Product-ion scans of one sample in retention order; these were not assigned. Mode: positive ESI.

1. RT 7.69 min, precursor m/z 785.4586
{671.4016, 5%}
{689.4099, 10%}
{690.4000, 3%}
{707.4238, 28%}
{708.4274, 9%}
{725.4341, 82%}
{726.4368, 17%}
{767.4411, 12%}
{768.4377, 4%}
{785.4559, 100%}

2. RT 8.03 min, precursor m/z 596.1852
{62.0602, 6%}
{113.0964, 7%}
{155.0095, 12%}
{184.0726, 33%}
{217.1939, 12%}
{235.2038, 21%}
{271.2265, 11%}
{278.2462, 12%}
{309.2413, 100%}
{327.2525, 28%}

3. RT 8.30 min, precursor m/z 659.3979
{349.1799, 2%}
{363.1614, 91%}
{659.3969, 100%}

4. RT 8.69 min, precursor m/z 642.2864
{144.1014, 5%}
{162.1127, 2%}
{184.0732, 4%}
{236.1483, 100%}
{478.3492, 9%}
{496.3613, 51%}
{514.3718, 51%}

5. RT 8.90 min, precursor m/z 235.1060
{111.0532, 18%}
{151.0386, 48%}
{152.0418, 2%}
{235.1055, 100%}

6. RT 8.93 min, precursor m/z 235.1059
{111.0531, 16%}
{151.0384, 43%}
{235.1053, 100%}

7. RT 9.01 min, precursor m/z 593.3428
{243.1191, 4%}
{261.1299, 11%}
{279.0958, 65%}
{280.0994, 6%}
{445.2377, 4%}
{513.3375, 20%}
{514.3408, 8%}
{557.3635, 100%}
{558.3668, 31%}
{593.3400, 34%}

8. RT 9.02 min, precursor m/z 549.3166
{173.0777, 3%}
{217.1037, 3%}
{235.0698, 13%}
{469.3115, 100%}
{470.3150, 16%}
{513.3374, 33%}
{514.3401, 6%}
{549.3140, 17%}

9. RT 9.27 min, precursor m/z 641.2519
{217.1039, 8%}
{327.0053, 11%}
{513.3378, 100%}
{514.3411, 40%}
{515.3435, 6%}
{641.2498, 3%}

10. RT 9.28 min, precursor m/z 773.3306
{331.1710, 5%}
{349.1816, 14%}
{459.0829, 38%}
{460.0860, 5%}
{533.2929, 3%}
{645.4152, 100%}
{646.4183, 32%}

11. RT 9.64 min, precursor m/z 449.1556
{89.0596, 4%}
{109.1013, 4%}
{365.0832, 5%}
{383.0963, 7%}
{403.1223, 21%}
{408.1263, 14%}
{421.1328, 94%}
{426.1383, 100%}
{444.1490, 92%}
{449.1576, 22%}

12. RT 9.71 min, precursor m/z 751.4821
{184.0727, 1%}
{751.4783, 100%}

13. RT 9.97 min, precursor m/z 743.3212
{287.1459, 3%}
{305.1566, 10%}
{415.0580, 22%}
{416.0618, 5%}
{503.2819, 2%}
{615.4063, 100%}
{616.4097, 78%}
{617.4133, 7%}
{663.4643, 4%}

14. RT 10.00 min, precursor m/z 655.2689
{217.1042, 6%}
{327.0058, 12%}
{527.3541, 100%}
{527.4211, 3%}
{527.4525, 3%}
{528.3575, 32%}
{529.3605, 3%}

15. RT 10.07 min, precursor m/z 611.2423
{184.0726, 7%}
{282.9793, 6%}
{313.2718, 5%}
{323.0861, 4%}
{367.1115, 7%}
{411.1385, 18%}
{469.3509, 5%}
{483.3281, 100%}
{487.3580, 7%}
{531.3855, 35%}

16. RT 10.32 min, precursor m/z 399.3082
{142.9383, 1%}
{399.3073, 100%}

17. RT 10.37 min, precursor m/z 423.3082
{247.1473, 1%}
{326.0658, 1%}
{423.3070, 100%}

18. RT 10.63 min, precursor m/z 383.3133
{383.2740, 27%}
{383.3109, 100%}

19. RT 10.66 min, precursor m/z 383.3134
{383.2740, 30%}
{383.3109, 100%}

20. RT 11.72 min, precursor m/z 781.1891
{66.0901, 3%}
{134.9653, 3%}
{241.2730, 3%}
{456.2375, 3%}
{469.2753, 5%}
{511.3062, 3%}
{588.1880, 3%}
{721.4882, 12%}
{723.4777, 4%}
{781.1847, 100%}

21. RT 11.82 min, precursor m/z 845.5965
{419.3723, 1%}
{845.5922, 100%}

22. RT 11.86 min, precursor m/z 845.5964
{108.9486, 6%}
{135.8429, 6%}
{181.2327, 8%}
{220.7418, 7%}
{385.1781, 8%}
{575.5962, 10%}
{629.9743, 7%}
{642.1406, 7%}
{798.4868, 6%}
{845.5910, 100%}

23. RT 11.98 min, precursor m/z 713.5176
{713.5155, 100%}

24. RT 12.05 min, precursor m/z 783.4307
{270.9851, 10%}
{273.1791, 9%}
{288.9946, 2%}
{329.0264, 5%}
{555.2188, 100%}
{556.2219, 22%}
{783.4265, 42%}

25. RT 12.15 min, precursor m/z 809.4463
{270.9853, 18%}
{273.1798, 6%}
{288.9947, 3%}
{299.1949, 11%}
{329.0274, 9%}
{555.2192, 100%}
{556.2191, 6%}
{581.2347, 63%}
{582.2432, 4%}
{809.4422, 71%}

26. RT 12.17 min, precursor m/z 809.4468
{270.9845, 17%}
{273.1793, 7%}
{288.9972, 3%}
{299.1948, 10%}
{329.0264, 10%}
{555.2189, 100%}
{556.2220, 10%}
{581.2348, 56%}
{582.2393, 6%}
{809.4423, 65%}

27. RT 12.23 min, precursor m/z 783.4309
{270.9853, 11%}
{273.1795, 10%}
{329.0266, 5%}
{555.2193, 100%}
{556.2225, 21%}
{783.4271, 43%}

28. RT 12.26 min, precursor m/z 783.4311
{270.9850, 11%}
{273.1794, 9%}
{288.9951, 2%}
{329.0269, 5%}
{555.2192, 100%}
{556.2224, 23%}
{783.4267, 45%}

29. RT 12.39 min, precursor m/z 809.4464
{270.9856, 16%}
{273.1788, 7%}
{286.2447, 4%}
{288.9951, 5%}
{299.1956, 11%}
{329.0268, 10%}
{555.2191, 100%}
{581.2339, 69%}
{583.4291, 4%}
{809.4418, 87%}

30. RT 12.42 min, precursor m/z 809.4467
{270.9850, 16%}
{273.1797, 7%}
{285.2432, 3%}
{288.9950, 4%}
{299.1961, 10%}
{329.0280, 8%}
{350.3141, 3%}
{555.2186, 100%}
{581.2344, 57%}
{809.4433, 72%}

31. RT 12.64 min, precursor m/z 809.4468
{230.9925, 2%}
{270.9853, 16%}
{273.1788, 11%}
{288.9958, 4%}
{299.1939, 12%}
{314.1031, 2%}
{329.0265, 11%}
{555.2184, 100%}
{581.2339, 78%}
{809.4409, 74%}

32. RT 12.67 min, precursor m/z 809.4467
{270.9845, 21%}
{273.1798, 12%}
{282.2740, 2%}
{288.9958, 5%}
{299.1942, 16%}
{329.0253, 13%}
{555.2186, 100%}
{581.2344, 86%}
{582.2313, 3%}
{809.4412, 73%}

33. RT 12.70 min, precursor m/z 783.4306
{270.9849, 10%}
{273.1777, 7%}
{285.2415, 8%}
{286.2456, 6%}
{307.2219, 3%}
{311.2557, 4%}
{312.2594, 3%}
{329.0253, 5%}
{555.2189, 100%}
{783.4280, 51%}

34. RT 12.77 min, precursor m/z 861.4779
{270.9851, 17%}
{301.2096, 8%}
{303.1511, 4%}
{323.1936, 14%}
{329.0278, 11%}
{428.7586, 3%}
{583.2499, 100%}
{605.2344, 49%}
{754.7254, 3%}
{861.4712, 74%}

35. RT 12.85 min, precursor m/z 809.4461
{109.1003, 3%}
{167.8861, 3%}
{270.9851, 16%}
{273.1780, 7%}
{299.1960, 10%}
{329.0276, 9%}
{369.0849, 3%}
{555.2194, 100%}
{581.2349, 81%}
{809.4415, 87%}

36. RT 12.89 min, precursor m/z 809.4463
{70.0273, 4%}
{270.9850, 18%}
{273.1799, 9%}
{288.9966, 5%}
{299.1950, 11%}
{329.0275, 12%}
{447.0999, 3%}
{555.2192, 100%}
{581.2344, 87%}
{809.4420, 78%}

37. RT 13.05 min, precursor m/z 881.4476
{270.9844, 24%}
{288.9947, 7%}
{321.1809, 15%}
{323.1949, 16%}
{329.0266, 19%}
{360.8433, 4%}
{381.7372, 4%}
{603.2189, 100%}
{605.2346, 73%}
{881.4441, 68%}

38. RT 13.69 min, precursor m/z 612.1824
{91.0569, 54%}
{167.0546, 39%}
{239.0943, 65%}
{240.0939, 23%}
{241.0912, 28%}
{299.0608, 53%}
{301.0578, 42%}
{355.0688, 65%}
{356.0697, 34%}
{357.0669, 100%}

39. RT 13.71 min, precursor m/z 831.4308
{270.9850, 18%}
{273.1794, 9%}
{288.9955, 3%}
{321.1791, 12%}
{329.0274, 9%}
{555.2191, 100%}
{556.2220, 5%}
{603.2189, 62%}
{604.2170, 3%}
{831.4265, 77%}

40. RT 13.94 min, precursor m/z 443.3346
{74.9913, 5%}
{80.0193, 5%}
{92.8973, 5%}
{102.8795, 5%}
{118.1406, 5%}
{179.0921, 5%}
{208.2059, 7%}
{290.2472, 22%}
{431.9982, 8%}
{443.3323, 100%}

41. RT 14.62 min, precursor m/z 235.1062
{111.0531, 15%}
{151.0384, 52%}
{175.0742, 4%}
{175.1116, 4%}
{179.1064, 5%}
{189.1270, 4%}
{207.0522, 4%}
{217.0852, 4%}
{217.1212, 6%}
{235.1061, 100%}

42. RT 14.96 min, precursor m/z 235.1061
{111.0531, 17%}
{151.0386, 49%}
{175.0758, 3%}
{175.1119, 4%}
{179.1055, 5%}
{189.0914, 4%}
{189.1266, 4%}
{207.0526, 4%}
{217.1198, 5%}
{235.1064, 100%}

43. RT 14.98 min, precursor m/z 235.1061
{111.0531, 17%}
{151.0384, 48%}
{175.0751, 4%}
{179.1047, 5%}
{189.1266, 4%}
{207.0525, 4%}
{207.1004, 3%}
{217.0836, 4%}
{217.1200, 5%}
{235.1051, 100%}

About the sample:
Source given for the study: environmental samples
MS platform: LTQ Orbitrap Elite
Material: seawater or river water
Latitude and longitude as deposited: 32.87 N, 117.26 W
Setting: surf zone
Extract: PPL solid-phase extraction
Method: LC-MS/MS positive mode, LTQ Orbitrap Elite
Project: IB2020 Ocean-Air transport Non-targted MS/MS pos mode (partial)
